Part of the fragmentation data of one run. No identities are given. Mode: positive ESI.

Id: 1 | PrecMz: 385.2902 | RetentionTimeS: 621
m/z,height
123.041,4.0
153.092,2.9
179.109,3.4
215.023,3.0
226.948,3.4
252.995,3.4
295.142,3.5
301.052,3.7
317.208,3.6
338.338,4.5
363.811,3.7
383.158,3.3
383.271,10.4
385.292,100.0
$$$$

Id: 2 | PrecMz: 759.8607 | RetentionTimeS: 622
m/z,height
101.079,10.5
117.961,7.9
253.833,11.9
308.802,9.8
366.009,8.8
370.003,8.3
478.812,12.1
720.035,8.6
751.411,7.6
755.999,7.9
756.851,8.1
757.611,10.0
758.216,9.0
759.859,100.0
$$$$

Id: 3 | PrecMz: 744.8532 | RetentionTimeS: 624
m/z,height
117.090,18.4
217.110,21.5
247.122,14.6
283.269,18.9
364.254,14.6
395.328,15.4
438.294,15.0
449.086,15.9
466.295,15.9
575.047,24.5
703.740,15.4
724.493,18.0
742.490,29.6
744.843,100.0
$$$$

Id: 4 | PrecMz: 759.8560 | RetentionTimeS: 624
m/z,height
101.071,20.1
248.164,18.2
301.854,17.3
305.873,22.0
314.081,14.9
335.739,14.0
359.243,14.5
756.710,15.4
756.759,40.7
757.411,29.9
757.517,26.2
757.615,44.9
758.192,19.6
759.856,100.0
$$$$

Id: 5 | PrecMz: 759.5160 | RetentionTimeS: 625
m/z,height
87.045,12.6
117.089,11.3
167.031,12.3
186.132,13.9
301.196,18.9
447.318,11.0
467.807,11.0
512.344,13.9
622.405,12.0
738.514,13.9
756.527,10.6
757.017,26.6
757.630,20.9
759.513,100.0
$$$$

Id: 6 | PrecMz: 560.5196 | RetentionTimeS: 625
m/z,height
205.098,3.1
235.166,3.6
247.091,4.4
253.008,3.6
255.125,3.1
281.290,9.3
282.280,24.0
283.282,6.4
290.841,4.0
292.223,3.7
393.276,3.3
516.987,3.3
538.373,3.6
560.522,100.0
$$$$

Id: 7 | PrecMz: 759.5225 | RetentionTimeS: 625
m/z,height
101.071,9.0
115.968,8.2
279.179,9.7
333.217,8.7
682.794,8.5
738.756,12.3
756.520,9.0
757.014,13.8
757.329,11.0
757.555,8.7
757.628,11.8
757.670,10.8
757.974,8.5
759.519,100.0
$$$$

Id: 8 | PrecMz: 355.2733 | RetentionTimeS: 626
m/z,height
117.960,36.8
176.908,38.6
186.997,35.1
232.917,33.3
251.097,42.1
286.993,42.1
308.993,38.6
331.969,28.1
353.196,77.2
353.350,100.0
$$$$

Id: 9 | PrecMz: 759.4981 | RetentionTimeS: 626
m/z,height
117.090,47.2
169.096,34.5
322.196,34.5
409.758,55.2
438.289,100.0
496.321,62.1
537.480,39.1
674.115,35.6
690.690,35.6
692.667,43.7
739.747,41.4
757.040,51.7
757.532,52.9
757.769,40.2
$$$$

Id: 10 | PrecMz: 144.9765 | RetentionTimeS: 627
m/z,height
103.955,1.6
121.918,1.7
121.966,100.0
123.963,8.8
131.961,14.7
132.967,5.2
133.962,1.4
$$$$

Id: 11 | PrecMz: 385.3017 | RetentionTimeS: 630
m/z,height
84.082,13.0
101.073,18.3
125.015,21.4
137.067,13.0
145.044,22.9
148.002,19.1
206.100,16.8
207.097,17.6
219.050,28.2
219.114,19.8
319.880,21.4
367.323,16.8
383.176,17.6
383.276,100.0
$$$$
